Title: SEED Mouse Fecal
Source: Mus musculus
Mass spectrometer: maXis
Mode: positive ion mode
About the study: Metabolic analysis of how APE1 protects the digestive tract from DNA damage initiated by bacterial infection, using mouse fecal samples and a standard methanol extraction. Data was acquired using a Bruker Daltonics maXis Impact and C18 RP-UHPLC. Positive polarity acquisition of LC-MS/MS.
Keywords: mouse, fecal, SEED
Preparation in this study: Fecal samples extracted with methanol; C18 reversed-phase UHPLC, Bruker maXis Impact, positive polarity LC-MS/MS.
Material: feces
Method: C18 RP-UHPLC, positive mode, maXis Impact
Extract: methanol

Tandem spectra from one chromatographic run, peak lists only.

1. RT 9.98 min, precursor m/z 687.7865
Peak m/z = 87.0431; 117.0887; 123.0396; 137.0548; 175.1276; 181.0802; 183.0608; 193.0802; 195.0976; 197.0746; 209.0744; 211.0887; 233.1701; 235.1279; 237.1064; 253.1008; 255.1151; 267.1152; 311.1411; 325.1595; 329.1529; 341.1501; 369.1801; 381.1815; 385.1794; 387.1895; 389.2421; 391.2261; 439.2688; 447.2850; 623.3893; 685.3627; 685.4250; 685.5052; 685.5624; 687.7823
Intensity = 1.3; 1.8; 4.6; 2.3; 1.3; 2.5; 1.8; 1.8; 1.7; 2.5; 1.7; 1.4; 1.4; 1.6; 2.4; 1.4; 2.2; 1.3; 1.2; 1.3; 3.5; 1.2; 1.6; 1.2; 1.4; 1.3; 2.1; 1.5; 1.3; 1.8; 1.2; 1.4; 2.0; 1.4; 4.3; 100.0

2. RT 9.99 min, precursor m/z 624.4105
Peak m/z = 393.9648; 475.9858; 477.9819; 539.9967; 558.0063; 622.0177; 624.4105
Intensity = 2.4; 2.6; 4.8; 12.4; 3.9; 100.0; 9.3

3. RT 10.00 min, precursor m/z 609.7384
Peak m/z = 109.0999; 117.0884; 121.0600; 123.0400; 137.0562; 153.0499; 177.0869; 179.0637; 179.1000; 181.0800; 191.0633; 193.0809; 195.0934; 197.0765; 209.0765; 211.0921; 221.1118; 235.1274; 237.1067; 253.0994; 253.1384; 255.1167; 279.1161; 293.1299; 293.1696; 295.1473; 309.1255; 313.1559; 329.1518; 389.2435; 438.2761; 447.2840; 467.3044; 505.3263; 563.3608; 609.7345
Intensity = 1.7; 1.5; 1.7; 8.7; 2.6; 1.5; 1.5; 2.0; 1.8; 3.7; 1.4; 2.6; 3.5; 4.6; 2.2; 2.3; 2.1; 2.5; 2.9; 1.4; 1.7; 3.2; 1.5; 1.6; 1.7; 2.1; 1.6; 1.5; 3.1; 2.5; 1.7; 2.8; 1.8; 3.4; 2.0; 100.0

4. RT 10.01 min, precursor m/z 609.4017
Peak m/z = 87.0415; 117.0874; 123.0399; 137.0552; 157.1180; 179.0636; 181.0788; 193.0798; 195.0948; 197.0756; 207.0953; 209.0748; 211.0884; 221.1111; 223.0930; 237.1060; 249.1073; 253.0960; 255.1148; 265.1389; 267.1189; 271.1083; 307.1463; 309.1609; 311.1422; 313.1546; 323.1399; 329.1477; 351.1697; 380.2441; 389.2431; 447.2881; 505.3231; 563.3611; 607.3297; 609.3992
Intensity = 1.2; 2.0; 5.2; 2.6; 1.4; 1.7; 3.3; 1.5; 1.5; 3.0; 1.3; 2.6; 2.1; 1.6; 1.5; 2.2; 1.2; 1.3; 2.2; 1.3; 1.5; 1.5; 2.4; 1.5; 1.5; 1.3; 2.4; 2.2; 1.4; 1.2; 2.2; 3.0; 2.1; 2.1; 1.2; 100.0

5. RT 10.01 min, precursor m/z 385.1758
Peak m/z = 95.0828; 107.0828; 121.0617; 121.0999; 123.0388; 123.0796; 123.1150; 125.0194; 137.0578; 137.0928; 138.0614; 163.0707; 165.0498; 165.0857; 179.0641; 179.1013; 181.0810; 183.0594; 193.0795; 195.0592; 195.0957; 197.0760; 197.1089; 209.0723; 221.1133; 223.0930; 225.0693; 237.1062; 251.1208; 253.1038; 253.1349; 255.1164; 295.1443; 311.1418; 383.1960; 385.1771
Intensity = 14.3; 11.7; 21.4; 8.2; 58.3; 10.4; 9.2; 9.5; 24.2; 12.5; 7.5; 14.3; 8.9; 11.8; 25.1; 13.4; 35.3; 62.9; 8.8; 9.2; 21.3; 32.0; 8.4; 10.8; 9.1; 14.7; 7.8; 19.0; 16.3; 16.2; 8.8; 100.0; 9.6; 14.7; 18.0; 19.6

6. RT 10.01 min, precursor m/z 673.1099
Peak m/z = 108.0823; 117.0886; 123.0392; 137.0548; 181.0806; 186.1209; 193.0809; 195.0974; 197.0742; 209.0733; 223.0894; 235.1257; 237.1053; 239.0848; 253.1000; 255.1157; 295.1446; 311.1408; 313.1562; 325.1568; 329.1500; 341.1519; 345.1507; 367.1667; 369.1784; 381.1811; 385.1751; 389.2466; 447.2885; 449.2594; 505.3257; 563.3690; 671.4220; 671.5454; 673.1067
Intensity = 1.3; 2.2; 3.5; 2.9; 3.0; 1.1; 1.8; 1.6; 3.2; 2.0; 2.0; 1.3; 2.3; 1.3; 1.3; 1.6; 1.6; 1.5; 1.1; 1.3; 3.2; 1.2; 1.1; 1.3; 2.4; 1.3; 1.1; 2.0; 2.4; 1.3; 1.6; 1.3; 5.0; 2.5; 100.0

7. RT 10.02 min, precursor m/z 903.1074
Peak m/z = 117.0891; 123.0390; 157.1006; 157.1181; 175.1294; 186.1203; 233.1707; 255.1172; 389.2445; 447.2861; 505.3293; 563.3633; 564.3715; 619.3931; 621.4041; 679.4485; 680.4479; 737.4838; 738.4856; 795.5294; 796.5364; 843.8729; 844.2175; 844.5483; 853.5655; 900.6368; 901.4875; 901.5952; 903.1064
Intensity = 1.1; 1.2; 0.8; 0.7; 1.1; 1.1; 0.7; 0.6; 1.2; 1.3; 1.3; 1.8; 0.6; 0.6; 1.9; 1.4; 0.6; 1.6; 0.6; 1.2; 0.7; 1.3; 0.7; 0.7; 1.0; 0.6; 0.6; 3.1; 100.0

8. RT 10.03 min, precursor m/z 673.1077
Peak m/z = 99.0789; 115.0737; 117.0888; 123.0399; 137.0546; 175.1299; 179.0652; 181.0806; 183.0613; 193.0802; 195.0949; 197.0741; 209.0752; 223.0904; 237.1061; 255.1151; 267.1149; 283.1059; 295.1415; 311.1405; 313.1558; 313.1921; 329.1514; 341.1538; 369.1790; 389.2440; 391.2245; 446.2766; 447.2835; 505.3261; 563.3651; 671.3678; 671.4224; 671.5428; 673.1054
Intensity = 1.1; 1.1; 1.6; 4.2; 2.3; 1.0; 1.4; 2.6; 1.5; 1.2; 1.8; 2.4; 1.5; 1.2; 1.3; 1.9; 1.2; 1.0; 1.3; 1.1; 1.3; 1.0; 2.4; 1.2; 1.2; 1.0; 1.2; 1.3; 1.7; 1.4; 1.1; 1.4; 2.6; 2.3; 100.0

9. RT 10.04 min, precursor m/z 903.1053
Peak m/z = 99.0786; 117.0884; 137.0555; 157.0997; 157.1215; 175.1292; 186.1203; 195.0953; 215.1414; 233.1699; 389.2402; 447.2838; 505.3239; 563.3659; 564.3728; 621.4099; 622.4120; 679.4506; 680.4505; 737.4887; 795.5258; 843.8748; 844.2121; 844.5474; 853.5624; 901.4480; 901.5969; 903.1054
Intensity = 0.6; 1.2; 0.6; 0.6; 0.7; 1.1; 0.8; 0.7; 0.6; 0.8; 0.9; 1.3; 1.7; 1.0; 0.7; 1.3; 0.6; 1.8; 0.7; 1.5; 1.1; 1.1; 0.9; 0.7; 0.9; 0.7; 2.4; 100.0

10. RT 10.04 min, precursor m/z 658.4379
Peak m/z = 87.0422; 99.0793; 117.0899; 123.0394; 137.0547; 175.1303; 181.0807; 193.0786; 195.0945; 197.0742; 209.0744; 211.0901; 221.1100; 233.1694; 235.1254; 237.1059; 255.1150; 267.1153; 283.1109; 311.1399; 313.1563; 325.1559; 329.1514; 341.1500; 353.1512; 369.1819; 389.2430; 424.2621; 447.2839; 463.2729; 505.3246; 621.4036; 655.5390; 656.6591; 658.4299
Intensity = 2.1; 3.0; 4.3; 8.1; 4.8; 3.5; 4.4; 2.0; 4.2; 4.2; 4.4; 2.5; 2.7; 2.5; 2.3; 3.8; 4.6; 2.4; 2.4; 2.6; 3.4; 2.6; 4.9; 3.4; 2.1; 3.0; 3.3; 2.0; 3.7; 2.1; 3.1; 2.2; 2.1; 2.3; 100.0

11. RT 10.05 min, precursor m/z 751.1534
Peak m/z = 89.0579; 103.0733; 117.0893; 123.0389; 133.0825; 137.0545; 157.1199; 175.1282; 177.1109; 179.0660; 179.0998; 181.0785; 197.0750; 209.0727; 211.0890; 221.1140; 223.0900; 237.1058; 251.1192; 253.1003; 255.1147; 271.1084; 307.1456; 329.1514; 349.1891; 361.2096; 385.1773; 403.1880; 419.2493; 421.2283; 425.2464; 454.2742; 749.3361; 749.3889; 749.4980; 751.1521
Intensity = 1.1; 1.0; 1.7; 2.9; 1.4; 1.4; 1.4; 1.2; 1.1; 0.8; 0.8; 1.2; 1.7; 1.4; 1.4; 1.1; 0.9; 1.0; 1.1; 0.8; 2.5; 1.2; 0.9; 1.2; 0.8; 0.9; 1.1; 1.2; 1.0; 1.0; 0.9; 0.9; 0.9; 0.9; 0.9; 100.0

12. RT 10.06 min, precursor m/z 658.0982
Peak m/z = 97.0632; 108.0836; 117.0888; 123.0387; 123.0765; 137.0551; 179.0631; 181.0808; 183.0576; 193.0808; 195.0949; 197.0748; 209.0735; 221.1111; 223.0896; 235.1257; 237.1065; 253.1006; 255.1137; 293.1673; 307.1456; 311.1399; 313.1548; 329.1492; 341.1497; 353.1489; 369.1785; 389.2420; 438.2817; 447.2841; 505.3274; 563.3663; 655.5558; 658.0961
Intensity = 1.2; 1.8; 2.4; 6.8; 1.3; 3.2; 2.5; 4.4; 1.8; 1.8; 3.5; 2.1; 3.1; 1.8; 1.4; 1.4; 3.0; 1.4; 2.1; 1.2; 1.3; 1.3; 1.6; 4.0; 2.1; 1.7; 1.6; 1.8; 1.3; 3.0; 2.1; 1.8; 2.7; 100.0

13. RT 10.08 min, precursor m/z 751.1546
Peak m/z = 87.0427; 99.0796; 103.0729; 117.0890; 123.0386; 133.0843; 137.0560; 157.1198; 175.1286; 177.1078; 179.1024; 181.0799; 186.1205; 193.0785; 197.0744; 209.0749; 211.0884; 221.1118; 233.1696; 237.1047; 253.0992; 255.1156; 311.1416; 329.1520; 369.1763; 387.1912; 409.2582; 418.2463; 433.2696; 443.2127; 447.2857; 563.3572; 621.4004; 679.4421; 749.3437; 751.1522
Intensity = 1.2; 1.2; 0.9; 1.5; 1.9; 1.7; 2.1; 1.1; 1.9; 1.0; 1.0; 1.3; 0.9; 1.1; 1.4; 1.2; 1.4; 1.1; 1.1; 1.7; 1.2; 1.7; 0.9; 1.1; 1.1; 1.1; 1.0; 1.0; 0.9; 1.3; 1.2; 0.9; 1.3; 1.0; 1.2; 100.0

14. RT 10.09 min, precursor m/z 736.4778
Peak m/z = 87.0430; 99.0776; 115.0726; 117.0880; 123.0383; 133.0829; 137.0543; 157.1170; 175.1284; 179.1012; 181.0792; 183.0582; 193.0797; 195.0946; 197.0738; 209.0728; 211.0907; 237.1022; 251.1199; 253.0983; 253.1326; 255.1157; 293.1642; 329.1525; 341.1436; 385.1783; 389.2412; 403.1846; 417.2543; 425.2501; 453.2769; 549.3456; 563.3566; 599.3711; 621.3983; 736.4756
Intensity = 0.9; 1.2; 0.9; 2.0; 3.0; 0.8; 1.3; 1.1; 1.5; 0.7; 1.0; 0.9; 0.9; 1.3; 1.6; 1.1; 1.4; 0.7; 1.0; 0.8; 0.8; 1.5; 0.8; 2.0; 1.0; 0.8; 0.8; 1.2; 0.9; 1.4; 0.9; 0.8; 1.1; 0.8; 1.1; 100.0

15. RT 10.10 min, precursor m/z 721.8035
Peak m/z = 115.0740; 117.0885; 123.0387; 133.0814; 137.0542; 157.1187; 175.1284; 179.1004; 181.0798; 193.0799; 195.0949; 197.0726; 207.0960; 209.0745; 211.0903; 223.0886; 237.1047; 251.1207; 255.1158; 267.1129; 269.1333; 271.1076; 311.1397; 329.1494; 365.1815; 385.1733; 403.1858; 405.2393; 415.1807; 491.3113; 505.3185; 718.9469; 719.1994; 719.4506; 719.6962; 721.7996
Intensity = 1.4; 1.6; 2.7; 1.3; 2.0; 1.4; 1.6; 1.1; 1.4; 1.3; 1.2; 2.5; 1.2; 1.2; 1.6; 1.1; 1.9; 1.2; 2.3; 1.6; 1.6; 1.4; 1.6; 2.1; 1.1; 1.2; 2.1; 1.3; 1.2; 1.1; 1.2; 1.8; 2.4; 4.5; 1.2; 100.0

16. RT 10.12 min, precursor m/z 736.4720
Peak m/z = 99.0774; 117.0883; 123.0377; 133.0824; 137.0538; 175.1284; 179.1034; 181.0787; 193.0799; 195.0941; 197.0733; 209.0720; 211.0868; 223.0880; 237.1027; 251.1207; 255.1144; 283.1062; 295.1409; 329.1443; 345.1413; 365.1854; 367.2035; 380.2326; 389.2415; 403.1830; 421.2251; 447.2817; 454.2670; 483.2868; 489.3013; 505.3186; 512.8064; 621.4027; 679.4438; 736.4709
Intensity = 1.0; 1.6; 3.2; 1.2; 1.7; 1.2; 0.9; 1.2; 1.1; 1.2; 2.3; 0.9; 0.8; 1.0; 0.9; 1.2; 2.0; 0.9; 1.1; 1.7; 0.9; 0.8; 0.8; 0.7; 1.0; 1.3; 0.8; 1.1; 0.7; 0.8; 0.7; 1.4; 0.7; 0.7; 0.9; 100.0

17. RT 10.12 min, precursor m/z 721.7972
Peak m/z = 99.0774; 115.0725; 117.0884; 123.0386; 133.0820; 137.0523; 157.1178; 175.1273; 181.0784; 193.0778; 195.0957; 197.0724; 209.0730; 211.0884; 223.0879; 237.1041; 251.1211; 253.0970; 255.1102; 267.1147; 269.1269; 329.1477; 345.1400; 385.1703; 387.1896; 403.1796; 433.2626; 447.2778; 453.7841; 563.3617; 679.4357; 718.9376; 719.1918; 719.4517; 719.6966; 721.7953
Intensity = 1.5; 1.0; 2.9; 3.2; 0.9; 1.4; 1.8; 1.7; 2.3; 1.5; 1.0; 2.4; 1.1; 1.0; 0.9; 1.0; 1.1; 1.0; 1.8; 1.0; 1.0; 1.5; 1.0; 1.3; 0.9; 1.4; 1.0; 1.2; 0.9; 1.1; 1.0; 1.3; 1.5; 2.8; 1.3; 100.0

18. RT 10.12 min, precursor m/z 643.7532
Peak m/z = 115.0740; 117.0883; 123.0381; 137.0540; 175.1270; 179.0614; 181.0785; 183.0591; 193.0780; 195.0937; 197.0744; 207.0919; 209.0728; 211.0879; 237.1017; 249.1015; 251.1178; 255.1105; 267.1135; 269.1302; 283.1088; 295.1459; 313.1527; 323.1363; 325.1526; 329.1508; 341.1456; 343.1626; 369.1769; 389.2412; 431.2680; 447.2849; 621.4037; 641.3000; 641.4896; 643.7498
Intensity = 1.5; 2.4; 7.4; 5.6; 1.7; 1.7; 1.7; 1.9; 3.7; 1.7; 4.2; 1.7; 5.1; 1.7; 3.0; 1.5; 2.1; 2.7; 2.1; 2.4; 1.7; 1.5; 1.6; 1.9; 1.9; 5.7; 3.4; 1.5; 1.7; 1.6; 1.5; 2.6; 1.9; 1.9; 2.1; 100.0

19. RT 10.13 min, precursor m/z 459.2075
Peak m/z = 95.0813; 121.0590; 123.0379; 123.0766; 125.0180; 137.0536; 138.0621; 151.0679; 164.0761; 165.0484; 165.0854; 177.0865; 179.0641; 179.0990; 181.0770; 183.0563; 191.0622; 193.0777; 195.0927; 197.0730; 209.0729; 221.1099; 235.1254; 237.1036; 239.0841; 251.1180; 253.0967; 255.1134; 267.1110; 269.1268; 311.1353; 327.1679; 329.1465; 457.1949; 457.2294; 457.3367
Intensity = 19.4; 21.7; 100.0; 18.1; 12.1; 43.2; 14.0; 12.1; 13.7; 20.1; 13.3; 11.7; 23.9; 20.1; 40.6; 35.2; 17.6; 24.0; 39.6; 47.9; 22.8; 13.3; 13.5; 35.7; 15.2; 15.7; 17.9; 75.1; 14.5; 30.5; 20.5; 12.9; 21.5; 12.6; 13.5; 19.8

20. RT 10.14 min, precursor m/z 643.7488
Peak m/z = 108.0817; 117.0871; 123.0372; 123.0759; 137.0540; 179.0618; 181.0783; 183.0568; 193.0760; 195.0928; 197.0714; 209.0716; 211.0888; 239.0818; 251.1189; 253.0972; 253.1342; 255.1121; 267.1117; 269.1242; 295.1425; 311.1364; 313.1489; 323.1359; 325.1520; 329.1468; 341.1460; 345.1397; 381.1757; 431.2647; 433.2618; 447.2803; 505.3163; 563.3615; 641.5097; 643.7469
Intensity = 1.2; 1.9; 6.0; 1.4; 3.5; 1.3; 2.8; 1.5; 2.2; 2.5; 3.3; 2.9; 2.0; 1.4; 1.2; 1.9; 1.2; 2.8; 2.0; 1.3; 1.6; 1.9; 1.8; 1.5; 2.3; 4.7; 2.0; 1.3; 1.4; 1.5; 1.3; 1.9; 2.1; 1.6; 1.4; 100.0

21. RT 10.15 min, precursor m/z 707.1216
Peak m/z = 87.0413; 99.0755; 115.0721; 117.0876; 123.0385; 133.0825; 137.0525; 157.1167; 175.1277; 179.1017; 181.0777; 193.0757; 195.0931; 197.0722; 207.0925; 209.0702; 221.1039; 235.1253; 253.0970; 255.1115; 283.1072; 313.1835; 329.1451; 351.1676; 381.1764; 385.1724; 403.1791; 439.2648; 447.2769; 468.2819; 621.3983; 679.4404; 705.3508; 705.4572; 705.5306; 707.1182
Intensity = 1.3; 1.0; 1.2; 1.9; 3.9; 1.0; 2.0; 1.0; 2.0; 1.2; 1.4; 1.5; 1.1; 2.1; 1.0; 1.3; 1.4; 1.2; 1.2; 1.9; 1.0; 1.2; 2.9; 1.1; 1.4; 1.1; 1.6; 1.4; 1.9; 1.0; 1.0; 1.1; 1.6; 1.1; 1.0; 100.0

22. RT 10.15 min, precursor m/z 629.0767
Peak m/z = 117.0876; 123.0379; 137.0533; 175.1261; 179.0962; 181.0787; 193.0781; 195.0917; 197.0714; 207.0915; 209.0722; 211.0869; 223.0880; 235.1232; 237.1011; 251.1146; 253.0984; 253.1323; 255.1118; 271.1043; 297.1211; 309.1563; 313.1515; 323.1362; 329.1476; 341.1478; 389.2338; 447.2762; 505.3192; 571.4874; 627.3052; 627.3864; 627.5075; 629.0723
Intensity = 2.5; 6.9; 3.9; 2.4; 1.6; 4.5; 3.4; 2.8; 3.1; 1.9; 3.8; 2.6; 2.6; 1.7; 3.5; 2.6; 2.0; 2.6; 3.3; 2.0; 1.6; 2.3; 2.3; 2.4; 7.7; 2.0; 2.0; 4.2; 2.6; 2.4; 2.2; 3.2; 5.7; 100.0

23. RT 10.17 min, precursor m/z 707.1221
Peak m/z = 115.0722; 117.0876; 123.0380; 133.0830; 137.0536; 165.0857; 175.1265; 181.0775; 183.0586; 195.0943; 197.0720; 209.0718; 211.0860; 221.1082; 233.1699; 235.1250; 237.1007; 251.1178; 255.1132; 295.1448; 311.1382; 329.1499; 381.2251; 387.1878; 389.2416; 403.1819; 409.2498; 410.2393; 439.2681; 447.2793; 505.3225; 563.3567; 621.4005; 679.4395; 705.4683; 707.1205
Intensity = 1.0; 1.5; 2.9; 0.8; 1.3; 0.8; 0.8; 1.3; 0.9; 1.5; 1.9; 0.9; 0.9; 0.8; 0.8; 0.8; 1.2; 1.1; 1.7; 1.0; 0.9; 1.8; 0.9; 1.0; 1.4; 1.6; 1.0; 0.9; 1.0; 1.1; 0.9; 0.9; 1.4; 0.9; 0.8; 100.0

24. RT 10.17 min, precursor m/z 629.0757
Peak m/z = 115.0720; 117.0881; 123.0379; 137.0527; 165.0490; 175.1279; 181.0786; 193.0787; 195.0936; 197.0714; 209.0723; 211.0877; 223.0869; 237.1042; 253.0963; 255.1129; 267.1135; 295.1443; 323.1353; 325.1508; 329.1490; 341.1460; 369.1763; 380.2334; 389.2359; 409.2523; 438.2714; 447.2802; 505.3265; 563.3632; 571.4894; 621.3990; 627.3889; 627.5135; 629.0741
Intensity = 1.2; 1.9; 4.5; 2.4; 1.1; 1.3; 2.5; 1.6; 1.2; 2.1; 2.1; 1.1; 1.1; 2.0; 1.2; 2.6; 1.2; 1.3; 1.5; 1.2; 3.8; 1.6; 1.1; 1.6; 2.4; 1.1; 1.7; 2.1; 1.7; 1.7; 1.3; 2.1; 1.2; 4.7; 100.0

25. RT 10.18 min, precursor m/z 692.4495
Peak m/z = 108.0819; 117.0876; 123.0385; 137.0531; 157.1157; 175.1285; 179.0989; 181.0773; 193.0780; 195.0927; 197.0737; 209.0712; 233.1712; 237.1006; 251.1215; 253.1351; 255.1152; 267.1106; 283.1111; 313.1510; 329.1461; 341.1474; 347.1932; 369.1740; 385.1696; 387.1873; 389.2372; 405.2379; 447.2821; 453.2845; 475.2878; 505.3143; 563.3497; 689.3553; 689.5374; 692.4448
Intensity = 2.1; 1.5; 5.3; 2.7; 1.1; 2.1; 1.8; 1.4; 1.6; 1.7; 3.4; 2.2; 1.3; 1.5; 1.4; 1.3; 2.8; 1.3; 1.2; 1.2; 3.0; 1.3; 1.2; 1.2; 1.6; 2.0; 1.3; 1.2; 2.1; 1.1; 1.3; 1.5; 1.3; 1.3; 1.2; 100.0

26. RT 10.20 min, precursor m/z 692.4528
Peak m/z = 87.0425; 99.0781; 115.0720; 117.0896; 123.0393; 137.0554; 138.0634; 157.1203; 175.1292; 181.0790; 183.0586; 193.0790; 195.0935; 197.0748; 209.0741; 211.0911; 233.1709; 237.1049; 253.0974; 255.1149; 267.1133; 313.1563; 329.1512; 369.1820; 385.1762; 387.1907; 389.2414; 391.2266; 402.2470; 403.1850; 417.2588; 446.2755; 447.2833; 504.3190; 505.3235; 692.4507
Intensity = 0.8; 0.8; 1.3; 1.6; 2.5; 1.2; 0.9; 1.0; 1.3; 1.6; 1.2; 1.1; 1.4; 2.9; 1.5; 1.3; 0.8; 1.1; 0.9; 1.9; 0.9; 0.9; 2.8; 1.1; 1.2; 1.8; 1.4; 1.0; 0.9; 0.9; 1.0; 0.9; 1.7; 0.8; 0.8; 100.0

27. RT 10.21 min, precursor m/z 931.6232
Peak m/z = 117.0898; 123.0385; 137.0549; 157.1177; 175.1289; 181.0792; 186.1198; 197.0745; 215.1400; 233.1701; 255.1128; 389.2430; 447.2819; 505.3220; 563.3653; 564.3673; 621.4036; 622.4106; 679.4447; 680.4478; 737.4908; 738.4825; 795.5255; 796.5334; 853.5599; 877.5630; 877.8979; 878.2305; 911.6049; 931.6220
Intensity = 1.1; 0.7; 0.7; 0.8; 1.2; 0.5; 1.5; 0.7; 0.6; 0.7; 0.6; 1.2; 1.6; 1.5; 1.1; 0.5; 2.1; 0.6; 1.8; 1.0; 1.7; 0.6; 1.3; 0.6; 0.8; 0.7; 1.0; 0.9; 0.7; 100.0

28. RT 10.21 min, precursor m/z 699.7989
Peak m/z = 117.0883; 123.0387; 133.0833; 137.0531; 157.1207; 175.1282; 181.0794; 193.0799; 195.0947; 197.0741; 209.0749; 223.0905; 233.1705; 235.1236; 237.1050; 255.1151; 267.1137; 329.1512; 345.1456; 381.1808; 381.2346; 385.1712; 389.2448; 409.2565; 410.2485; 439.2696; 447.2868; 468.2864; 497.3115; 505.3212; 671.3655; 677.4427; 679.4377; 696.9399; 697.1890; 697.4481
Intensity = 45.7; 100.0; 31.7; 46.3; 37.9; 35.2; 54.0; 45.4; 44.2; 56.3; 47.0; 32.9; 40.6; 40.0; 51.4; 53.6; 36.8; 47.3; 31.5; 41.7; 38.8; 33.9; 48.5; 45.1; 53.7; 52.3; 34.6; 48.1; 44.9; 33.4; 59.7; 40.7; 38.5; 38.2; 38.8; 47.2

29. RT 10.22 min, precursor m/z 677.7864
Peak m/z = 87.0437; 108.0841; 117.0902; 123.0410; 137.0550; 175.1312; 181.0812; 183.0605; 193.0809; 195.0963; 197.0756; 209.0757; 211.0899; 223.0938; 233.1720; 237.1075; 255.1177; 267.1168; 271.1143; 295.1453; 311.1425; 313.1587; 323.1427; 329.1545; 389.2475; 424.2647; 438.2782; 447.2862; 453.2837; 505.3265; 674.9288; 675.1787; 675.4343; 675.6860; 675.9362; 677.7819
Intensity = 1.3; 1.3; 2.7; 4.9; 2.4; 2.9; 2.3; 1.3; 1.6; 1.7; 2.7; 1.5; 1.3; 1.8; 1.5; 1.4; 2.3; 1.3; 1.6; 1.4; 1.4; 2.1; 1.5; 3.0; 2.4; 1.5; 1.3; 2.1; 1.5; 1.3; 4.9; 7.3; 7.8; 3.9; 1.6; 100.0

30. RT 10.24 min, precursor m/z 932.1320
Peak m/z = 99.0789; 117.0888; 123.0399; 157.1009; 175.1303; 186.1241; 193.0862; 389.2445; 447.2847; 505.3283; 563.3684; 621.4099; 622.4086; 679.4525; 680.4515; 737.4980; 738.4995; 795.5358; 796.5342; 853.5757; 854.5786; 877.5688; 877.9067; 878.2366; 911.6240; 929.4673; 929.6412; 930.6244; 932.1335
Intensity = 1.0; 0.9; 1.2; 0.7; 0.9; 0.9; 0.6; 0.7; 1.5; 1.3; 1.7; 1.6; 0.7; 1.2; 0.6; 1.1; 0.8; 1.3; 0.6; 0.8; 0.6; 1.0; 0.9; 0.9; 0.6; 0.6; 0.6; 1.6; 100.0
